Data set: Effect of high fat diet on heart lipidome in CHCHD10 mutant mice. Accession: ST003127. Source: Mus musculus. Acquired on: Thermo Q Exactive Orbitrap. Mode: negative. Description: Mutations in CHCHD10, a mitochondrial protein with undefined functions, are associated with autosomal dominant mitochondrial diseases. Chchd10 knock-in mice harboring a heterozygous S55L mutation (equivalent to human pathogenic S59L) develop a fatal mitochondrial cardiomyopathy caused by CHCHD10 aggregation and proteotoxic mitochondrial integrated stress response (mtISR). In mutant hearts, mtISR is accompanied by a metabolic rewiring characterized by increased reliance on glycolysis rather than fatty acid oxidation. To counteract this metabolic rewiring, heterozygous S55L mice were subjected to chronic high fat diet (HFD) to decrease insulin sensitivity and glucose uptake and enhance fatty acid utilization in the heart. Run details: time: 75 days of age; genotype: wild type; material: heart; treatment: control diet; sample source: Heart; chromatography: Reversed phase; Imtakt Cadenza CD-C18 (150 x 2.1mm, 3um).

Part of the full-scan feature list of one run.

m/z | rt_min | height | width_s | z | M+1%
369.2527 | 22.91 | 4.6e4 | 8 | - | -
1367.9817 | 22.91 | 4.4e4 | 63 | - | -
1539.9463 | 22.91 | 4.3e4 | 9 | - | -
1437.9785 | 22.93 | 5.0e5 | 13 | 1 | 83
708.6510 | 22.93 | 4.6e5 | 11 | 1 | 58
1476.1471 | 22.93 | 6.6e4 | 8 | - | -
1431.9709 | 22.95 | 2.2e5 | 12 | 1 | 90
236.1054 | 22.95 | 1.4e5 | 120 | - | -
725.6422 | 22.95 | 4.7e4 | 6 | - | -
690.0049 | 22.97 | 2.1e5 | 153 | - | -
666.6398 | 22.97 | 6.1e4 | 7 | 1 | 55
221.1547 | 22.99 | 1.1e5 | 179 | - | -
1373.9497 | 22.99 | 1.0e5 | 11 | 1 | 90
636.8788 | 22.99 | 5.4e4 | 8 | - | -
1407.9711 | 23.01 | 5.7e5 | 11 | 1 | 93
1550.9058 | 23.03 | 4.5e4 | 16 | - | -
451.2917 | 23.03 | 4.4e4 | 13 | - | -
1198.8778 | 23.04 | 5.0e5 | 9 | 1 | 91
1224.8932 | 23.04 | 2.7e5 | 8 | 1 | 86
1452.1406 | 23.04 | 1.9e5 | 12 | 1 | 90
363.0019 | 23.04 | 9.4e4 | 12 | - | -
1454.1923 | 23.04 | 7.7e4 | 14 | - | -
873.8645 | 23.04 | 6.0e4 | 14 | 1 | 81
693.6514 | 23.04 | 4.3e4 | 6 | - | -
1433.9863 | 23.06 | 3.4e5 | 15 | 1 | 79
725.9958 | 23.06 | 1.9e5 | 7 | 2 | 51
738.5019 | 23.06 | 9.9e4 | 8 | 2 | 116
459.3269 | 23.06 | 7.1e4 | 77 | - | -
363.2531 | 23.06 | 6.6e4 | 9 | - | -
1478.8166 | 23.06 | 5.9e4 | 8 | - | -
1448.1140 | 23.06 | 5.9e4 | 19 | 1 | 96
1490.0148 | 23.06 | 5.5e4 | 15 | 1 | 75
784.7031 | 23.06 | 4.9e4 | 8 | - | -
1479.1678 | 23.06 | 4.5e4 | 9 | - | -
794.6215 | 23.08 | 4.7e5 | 11 | 1 | 62
1413.9836 | 23.08 | 9.6e4 | 14 | 1 | 100
793.6140 | 23.08 | 9.2e4 | 6 | - | -
297.2435 | 23.08 | 4.8e4 | 63 | - | -
277.1441 | 23.08 | 4.5e4 | 21 | - | -
722.6667 | 23.10 | 1.1e5 | 9 | 1 | 51
591.6083 | 23.10 | 5.5e4 | 18 | - | -
379.2689 | 23.12 | 4.4e5 | 310 | - | -
1467.0173 | 23.12 | 2.7e5 | 8 | 1 | 58
1242.9049 | 23.12 | 1.7e5 | 9 | 1 | 90
1530.0342 | 23.12 | 1.3e5 | 27 | 1 | 61
1554.0403 | 23.12 | 5.4e4 | 13 | 1 | 79
1440.9985 | 23.14 | 1.5e5 | 13 | - | -
680.6555 | 23.14 | 7.2e4 | 7 | 1 | 37
1510.0113 | 23.14 | 6.4e4 | 14 | 1 | 77
1536.9649 | 23.14 | 5.6e4 | 43 | - | -
1459.9966 | 23.16 | 4.1e5 | 18 | 1 | 81
1100.8265 | 23.16 | 3.3e5 | 9 | 1 | 85
847.6613 | 23.16 | 4.9e4 | 7 | - | -
1390.0493 | 23.16 | 4.4e4 | 8 | 1 | 93
1409.9830 | 23.18 | 3.4e5 | 19 | 1 | 80
843.8541 | 23.18 | 1.4e5 | 9 | 1 | 58
1375.9632 | 23.18 | 1.0e5 | 11 | 1 | 89
1492.0279 | 23.18 | 8.1e4 | 9 | 1 | 82
497.1678 | 23.20 | 4.8e4 | 93 | - | -
1436.0031 | 23.22 | 4.6e5 | 11 | 1 | 87
1535.9559 | 23.22 | 5.2e4 | 61 | - | -
1486.0108 | 23.24 | 4.1e5 | 20 | 1 | 82
915.9124 | 23.24 | 4.7e4 | 12 | 1 | 66
1076.8270 | 23.26 | 1.2e5 | 12 | 1 | 77
768.7094 | 23.26 | 7.6e4 | 11 | 1 | 47
724.6832 | 23.26 | 6.1e4 | 8 | - | -
1506.0373 | 23.28 | 4.8e5 | 21 | 1 | 79
1226.9102 | 23.28 | 3.4e5 | 8 | 1 | 81
846.7566 | 23.28 | 5.2e4 | 13 | 1 | 62
1463.0193 | 23.30 | 1.2e5 | 24 | - | -
1442.0097 | 23.30 | 8.5e4 | 24 | 1 | 95
1512.0318 | 23.30 | 6.3e4 | 13 | 1 | 102
1469.0284 | 23.30 | 5.7e4 | 24 | 1 | 34
1081.8229 | 23.30 | 4.5e4 | 6 | 1 | 65
1532.0539 | 23.32 | 6.4e4 | 17 | 1 | 69
1415.9971 | 23.32 | 5.5e4 | 10 | 1 | 70
1103.8436 | 23.34 | 5.1e4 | 19 | - | -
634.8820 | 23.36 | 2.0e5 | 47 | 1 | 46
1052.8275 | 23.36 | 1.0e5 | 10 | 1 | 68
632.8868 | 23.36 | 9.2e4 | 47 | - | -
881.4779 | 23.36 | 7.2e4 | 8 | 1 | 49
603.8927 | 23.36 | 4.5e4 | 62 | - | -
1439.0214 | 23.38 | 1.7e5 | 17 | - | -
1494.0425 | 23.38 | 9.0e4 | 13 | 1 | 108
601.8961 | 23.38 | 5.3e4 | 49 | - | -
600.8969 | 23.38 | 5.2e4 | 49 | - | -
1267.9369 | 23.38 | 5.1e4 | 7 | 1 | 38
1431.0158 | 23.40 | 5.1e5 | 12 | 1 | 44
633.8860 | 23.40 | 9.4e4 | 49 | - | -
885.9019 | 23.42 | 9.4e4 | 10 | 1 | 61
1465.0381 | 23.42 | 6.4e4 | 10 | - | -
265.1481 | 23.44 | 1.3e5 | 100 | - | -
1128.8594 | 23.44 | 1.1e5 | 11 | 1 | 89
1457.0279 | 23.46 | 4.4e5 | 25 | 1 | 45
1483.0432 | 23.46 | 3.0e5 | 24 | 1 | 40
1534.9525 | 23.46 | 6.9e4 | 37 | - | -
636.8795 | 23.46 | 6.3e4 | 49 | - | -
1441.0358 | 23.46 | 4.3e4 | 12 | - | -
1508.0573 | 23.48 | 2.9e5 | 16 | 1 | 79
340.2036 | 23.48 | 1.3e5 | 276 | 1 | 15
1534.0719 | 23.48 | 6.5e4 | 14 | 1 | 90
1532.9413 | 23.48 | 5.7e4 | 42 | - | -
948.8033 | 23.48 | 5.5e4 | 8 | 1 | 70
633.6563 | 23.48 | 5.4e4 | 14 | - | -
1418.0120 | 23.48 | 4.8e4 | 12 | 1 | 60
957.9602 | 23.48 | 4.5e4 | 8 | 1 | 57
602.8922 | 23.50 | 1.1e5 | 62 | - | -
848.7728 | 23.54 | 7.8e4 | 16 | - | -
1104.8590 | 23.54 | 4.4e4 | 16 | 1 | 93
231.9318 | 23.56 | 2.6e5 | 137 | - | -
862.6859 | 23.56 | 1.5e5 | 11 | 1 | 76
1054.8434 | 23.56 | 6.5e4 | 13 | 1 | 66
1533.9430 | 23.56 | 5.2e4 | 46 | - | -
752.7146 | 23.56 | 5.1e4 | 10 | 1 | 60
297.1532 | 23.58 | 2.8e5 | 280 | - | -
1433.0309 | 23.58 | 7.1e4 | 22 | 1 | 33
796.7413 | 23.58 | 6.1e4 | 10 | 1 | 60
1496.0557 | 23.58 | 5.0e4 | 22 | 1 | 78
1080.8586 | 23.58 | 4.8e4 | 11 | 1 | 76
849.7760 | 23.60 | 4.9e4 | 14 | - | -
339.2001 | 23.62 | 6.1e5 | 281 | - | -
874.7892 | 23.62 | 7.7e4 | 10 | 1 | 53
1459.0532 | 23.64 | 1.0e5 | 13 | 1 | 32
927.9497 | 23.64 | 8.3e4 | 10 | 1 | 60
1511.0784 | 23.66 | 7.5e4 | 13 | 1 | 43
909.5100 | 23.66 | 4.7e4 | 7 | 1 | 52
1536.0872 | 23.68 | 4.8e4 | 16 | 1 | 80
248.9221 | 23.68 | 4.4e4 | 97 | - | -
313.1651 | 23.70 | 4.5e4 | 249 | - | -
298.1568 | 23.72 | 5.2e4 | 254 | - | -
976.8351 | 23.74 | 5.6e4 | 8 | 1 | 70
969.9961 | 23.86 | 5.6e4 | 11 | 1 | 66
1418.1055 | 23.88 | 1.1e5 | 10 | 1 | 96
876.8048 | 23.88 | 7.7e4 | 11 | 1 | 56
902.8200 | 23.90 | 9.6e4 | 8 | 1 | 65
878.5930 | 23.90 | 6.9e4 | 97 | 1 | 61
930.8515 | 24.16 | 7.3e4 | 11 | 1 | 70
1486.1667 | 24.18 | 1.3e5 | 12 | 1 | 113
904.8358 | 24.18 | 9.0e4 | 13 | 1 | 68
735.0447 | 24.20 | 1.4e5 | 70 | - | -
737.0428 | 24.20 | 5.6e4 | 58 | - | -
723.4803 | 24.22 | 6.0e4 | 8 | 2 | 88
774.5454 | 24.24 | 6.9e4 | 61 | - | -
855.5966 | 24.38 | 5.3e4 | 10 | - | -
932.8670 | 24.46 | 6.8e4 | 11 | 1 | 69
255.8226 | 24.48 | 6.4e4 | 133 | - | -
734.0486 | 24.50 | 7.4e4 | 57 | - | -
736.0456 | 24.56 | 7.8e4 | 105 | - | -
257.8196 | 24.56 | 6.8e4 | 121 | - | -
733.0502 | 24.56 | 5.9e4 | 70 | - | -
850.5619 | 24.60 | 2.4e5 | 4 | 1 | 51
885.5516 | 24.60 | 1.5e5 | 5 | 1 | 48
826.5624 | 24.60 | 9.7e4 | 6 | 1 | 53
762.5092 | 24.60 | 7.7e4 | 6 | 1 | 55
834.5312 | 24.60 | 5.4e4 | 6 | 1 | 62
790.5404 | 24.74 | 2.6e5 | 137 | 1 | 53
766.5407 | 24.74 | 2.2e5 | 24 | 1 | 50
850.5618 | 24.74 | 2.1e5 | 5 | 1 | 53
885.5518 | 24.74 | 1.3e5 | 5 | 1 | 59
1466.9738 | 24.74 | 1.1e5 | 286 | 1 | 24
854.5932 | 24.74 | 8.9e4 | 17 | - | -
826.5624 | 24.74 | 7.8e4 | 5 | - | -
747.5187 | 24.74 | 4.4e4 | 124 | - | -
830.5937 | 24.82 | 6.0e4 | 35 | - | -
832.6087 | 24.82 | 5.6e4 | 24 | - | -
793.5599 | 24.82 | 4.9e4 | 16 | - | -
382.1312 | 25.27 | 4.8e4 | 162 | - | -
297.8694 | 25.37 | 4.3e4 | 165 | - | -
410.1625 | 25.39 | 1.3e5 | 162 | - | -
299.8665 | 25.39 | 4.5e4 | 155 | - | -
424.1784 | 25.41 | 9.3e4 | 162 | - | -
271.0552 | 25.45 | 1.1e5 | 212 | 1 | 12
396.1467 | 25.47 | 1.3e5 | 163 | - | -
1190.0635 | 25.55 | 4.7e4 | 10 | - | -
1191.0676 | 25.57 | 5.9e4 | 8 | 1 | 47
495.1095 | 25.59 | 5.6e4 | 148 | - | -
494.1065 | 25.77 | 2.1e5 | 158 | - | -
492.1099 | 25.77 | 1.8e5 | 160 | 1 | 27
496.1031 | 25.77 | 1.1e5 | 146 | - | -
1258.1268 | 25.90 | 1.4e5 | 9 | 1 | 91
296.0627 | 26.23 | 4.4e4 | 187 | - | -
1326.1904 | 26.27 | 5.7e4 | 9 | 1 | 88
393.1725 | 26.54 | 8.1e4 | 165 | - | -
379.1568 | 26.83 | 8.6e4 | 164 | - | -
361.1639 | 26.98 | 5.0e4 | 201 | 1 | 25
407.1880 | 27.09 | 6.5e4 | 163 | - | -
299.9196 | 27.32 | 5.6e4 | 20 | - | -
316.9099 | 27.32 | 5.0e4 | 13 | - | -
254.0650 | 27.34 | 9.7e4 | 216 | 1 | 12
269.0439 | 27.34 | 5.5e4 | 143 | - | -
341.1096 | 27.36 | 4.6e4 | 14 | - | -
390.0402 | 27.38 | 6.3e4 | 9 | - | -
663.8488 | 27.38 | 6.0e4 | 6 | - | -
527.8727 | 27.38 | 6.0e4 | 6 | - | -
595.8612 | 27.38 | 5.9e4 | 7 | - | -
554.8920 | 27.38 | 5.8e4 | 6 | - | -
622.8797 | 27.38 | 5.4e4 | 6 | - | -
605.8903 | 27.40 | 3.0e5 | 7 | 1 | 9
537.9022 | 27.40 | 2.8e5 | 9 | 1 | 9
673.8775 | 27.40 | 2.1e5 | 7 | - | -
469.9139 | 27.40 | 2.0e5 | 9 | - | -
741.8649 | 27.40 | 1.8e5 | 7 | - | -
578.8702 | 27.40 | 1.6e5 | 9 | - | -
333.9387 | 27.40 | 1.4e5 | 11 | - | -
401.9260 | 27.40 | 1.4e5 | 11 | - | -
646.8584 | 27.40 | 1.3e5 | 9 | - | -
510.8823 | 27.40 | 1.3e5 | 9 | - | -
442.8948 | 27.40 | 9.6e4 | 7 | - | -
503.8823 | 27.40 | 9.2e4 | 10 | - | -
367.9071 | 27.40 | 8.2e4 | 12 | - | -
265.9511 | 27.40 | 7.5e4 | 11 | - | -
458.0280 | 27.40 | 7.3e4 | 7 | 1 | 16
594.0030 | 27.40 | 6.9e4 | 9 | 1 | 19
526.0153 | 27.40 | 6.6e4 | 9 | - | -
306.9196 | 27.40 | 6.4e4 | 11 | - | -
729.9786 | 27.40 | 6.4e4 | 7 | - | -
374.9071 | 27.40 | 6.2e4 | 10 | - | -
661.9909 | 27.40 | 5.5e4 | 7 | - | -
512.8790 | 27.40 | 5.1e4 | 7 | - | -
238.9323 | 27.40 | 4.8e4 | 11 | - | -
731.8354 | 27.40 | 4.5e4 | 9 | - | -
758.8543 | 27.40 | 4.4e4 | 7 | - | -
724.8742 | 27.42 | 6.0e5 | 7 | 1 | 11
792.8619 | 27.42 | 4.2e5 | 6 | 1 | 15
860.8496 | 27.42 | 2.7e5 | 6 | 1 | 17
249.9785 | 27.42 | 2.0e5 | 9 | - | -
235.9263 | 27.42 | 1.9e5 | 6 | 1 | 24
928.8376 | 27.42 | 1.9e5 | 6 | - | -
809.8518 | 27.42 | 1.4e5 | 7 | - | -
714.8452 | 27.42 | 1.2e5 | 7 | - | -
996.8248 | 27.42 | 1.1e5 | 6 | - | -
877.8382 | 27.42 | 1.0e5 | 6 | - | -
439.8891 | 27.42 | 1.0e5 | 6 | - | -
782.8336 | 27.42 | 9.9e4 | 10 | - | -
507.8765 | 27.42 | 9.9e4 | 6 | - | -
706.9406 | 27.42 | 8.6e4 | 10 | 1 | 53
643.8517 | 27.42 | 8.3e4 | 6 | - | -
711.8391 | 27.42 | 8.0e4 | 5 | - | -
945.8265 | 27.42 | 7.8e4 | 6 | - | -
575.8640 | 27.42 | 7.6e4 | 6 | - | -
850.8211 | 27.42 | 7.3e4 | 9 | 1 | 38
1064.8128 | 27.42 | 6.6e4 | 6 | - | -
779.8266 | 27.42 | 6.1e4 | 5 | - | -
571.8696 | 27.42 | 5.8e4 | 9 | - | -
707.8450 | 27.42 | 5.2e4 | 5 | - | -
580.8672 | 27.42 | 5.2e4 | 9 | - | -
639.8574 | 27.42 | 5.0e4 | 7 | - | -
918.8102 | 27.42 | 4.8e4 | 10 | - | -
604.8729 | 27.44 | 5.5e5 | 7 | - | -
672.8607 | 27.44 | 4.1e5 | 7 | - | -
740.8483 | 27.44 | 3.9e5 | 7 | - | -
808.8359 | 27.44 | 2.9e5 | 6 | - | -
876.8240 | 27.44 | 2.1e5 | 6 | - | -
944.8115 | 27.44 | 1.6e5 | 6 | - | -
582.8817 | 27.44 | 9.8e4 | 6 | - | -
621.8637 | 27.44 | 9.7e4 | 10 | - | -
689.8512 | 27.44 | 9.5e4 | 9 | - | -
1012.8000 | 27.44 | 9.1e4 | 6 | 1 | 48
553.8757 | 27.44 | 8.7e4 | 11 | - | -
757.8383 | 27.44 | 8.4e4 | 9 | - | -
371.9015 | 27.44 | 7.9e4 | 6 | - | -
435.8947 | 27.44 | 7.7e4 | 11 | 1 | 15
650.8691 | 27.44 | 7.5e4 | 6 | - | -
718.8569 | 27.44 | 7.5e4 | 5 | - | -
825.8253 | 27.44 | 6.8e4 | 7 | - | -
798.8122 | 27.44 | 6.3e4 | 11 | 1 | 64
934.7894 | 27.44 | 6.1e4 | 9 | 1 | 63
387.1153 | 27.44 | 6.1e4 | 16 | - | -
730.8194 | 27.44 | 5.9e4 | 5 | - | -
1080.7866 | 27.44 | 5.8e4 | 5 | 1 | 64
617.8525 | 27.44 | 5.6e4 | 7 | - | -
786.8438 | 27.44 | 5.0e4 | 5 | - | -
310.9316 | 27.44 | 4.8e4 | 10 | - | -
485.8880 | 27.44 | 4.4e4 | 13 | - | -
606.8715 | 27.44 | 4.4e4 | 7 | - | -
685.8405 | 27.44 | 4.4e4 | 7 | - | -
536.8851 | 27.46 | 4.5e5 | 7 | - | -
468.8975 | 27.46 | 2.8e5 | 9 | 1 | 6
400.9099 | 27.46 | 1.4e5 | 10 | - | -
620.8469 | 27.46 | 1.2e5 | 7 | - | -
688.8347 | 27.46 | 1.1e5 | 7 | - | -
756.8217 | 27.46 | 1.1e5 | 7 | - | -
332.9226 | 27.46 | 1.1e5 | 10 | - | -
514.8941 | 27.46 | 9.3e4 | 7 | - | -
824.8089 | 27.46 | 9.3e4 | 7 | - | -
378.9191 | 27.46 | 7.6e4 | 9 | - | -
892.8000 | 27.46 | 7.6e4 | 6 | 1 | 77
446.9067 | 27.46 | 6.6e4 | 7 | - | -
396.8915 | 27.46 | 6.1e4 | 10 | - | -
960.7867 | 27.46 | 5.4e4 | 6 | 1 | 86
834.8480 | 27.46 | 5.3e4 | 9 | - | -
600.8549 | 27.46 | 4.9e4 | 9 | - | -
552.8592 | 27.48 | 7.8e4 | 9 | - | -
866.8007 | 27.48 | 6.5e4 | 9 | - | -
692.8571 | 27.48 | 5.6e4 | 7 | - | -
766.8608 | 27.48 | 5.5e4 | 10 | - | -
882.7774 | 27.48 | 5.1e4 | 9 | - | -
484.8716 | 27.48 | 4.4e4 | 9 | - | -
832.6096 | 27.50 | 8.9e4 | 13 | - | -
624.8694 | 27.50 | 7.2e4 | 10 | - | -
774.5461 | 27.50 | 6.6e4 | 16 | - | -
556.8818 | 27.50 | 6.4e4 | 10 | - | -
698.8739 | 27.50 | 5.4e4 | 10 | - | -
390.8920 | 27.50 | 4.7e4 | 12 | - | -
746.8047 | 27.50 | 4.5e4 | 9 | 1 | 40
594.8579 | 27.52 | 5.5e4 | 6 | - | -
526.8697 | 27.52 | 5.5e4 | 9 | - | -
458.8805 | 27.52 | 5.4e4 | 10 | - | -
254.9174 | 27.52 | 4.6e4 | 14 | - | -
610.8306 | 27.52 | 4.4e4 | 9 | - | -
322.9050 | 27.54 | 5.0e4 | 14 | 1 | 19
802.5630 | 27.59 | 2.4e5 | 5 | 1 | 40
790.5413 | 27.59 | 2.3e5 | 12 | 1 | 46
804.5783 | 27.59 | 1.7e5 | 6 | 1 | 39
766.5416 | 27.59 | 1.5e5 | 7 | - | -
854.5937 | 27.59 | 1.4e5 | 7 | 1 | 54
878.5944 | 27.59 | 1.3e5 | 10 | 1 | 52
830.5945 | 27.59 | 1.1e5 | 6 | 1 | 62
828.5771 | 27.59 | 1.0e5 | 6 | 1 | 48
747.5205 | 27.59 | 8.8e4 | 7 | 1 | 55
746.5154 | 27.59 | 7.6e4 | 11 | - | -
609.5590 | 27.59 | 4.8e4 | 7 | 1 | 33
581.5277 | 27.59 | 4.7e4 | 6 | 1 | 33
885.5525 | 27.61 | 2.7e5 | 5 | 1 | 41
826.5631 | 27.61 | 2.2e5 | 6 | 1 | 55
762.5100 | 27.61 | 1.3e5 | 6 | 1 | 47
852.5769 | 27.61 | 9.8e4 | 6 | 1 | 47
788.5241 | 27.61 | 9.2e4 | 6 | 1 | 53
592.5303 | 27.61 | 5.9e4 | 6 | 1 | 42
626.5496 | 27.61 | 5.0e4 | 6 | - | -
575.5401 | 27.61 | 4.3e4 | 7 | - | -
850.5629 | 27.63 | 2.2e5 | 6 | 1 | 48
254.0160 | 27.71 | 4.5e4 | 14 | - | -
346.0565 | 27.75 | 1.5e5 | 44 | 1 | 15
354.0621 | 27.75 | 7.7e4 | 23 | 1 | 15
347.0406 | 27.81 | 1.1e5 | 62 | - | -
834.5317 | 27.98 | 6.1e4 | 44 | 1 | 55
1447.9686 | 28.74 | 6.3e4 | 23 | 1 | 87
372.9021 | 28.76 | 5.8e4 | 61 | - | -
414.8905 | 28.82 | 6.0e4 | 67 | - | -
304.9146 | 28.87 | 2.6e5 | 62 | - | -
476.8610 | 28.87 | 5.3e4 | 53 | - | -
434.8727 | 28.91 | 5.9e4 | 54 | - | -
293.1766 | 28.93 | 5.5e4 | 48 | - | -
321.9047 | 28.99 | 5.2e4 | 58 | - | -
242.9439 | 29.01 | 6.4e4 | 88 | - | -
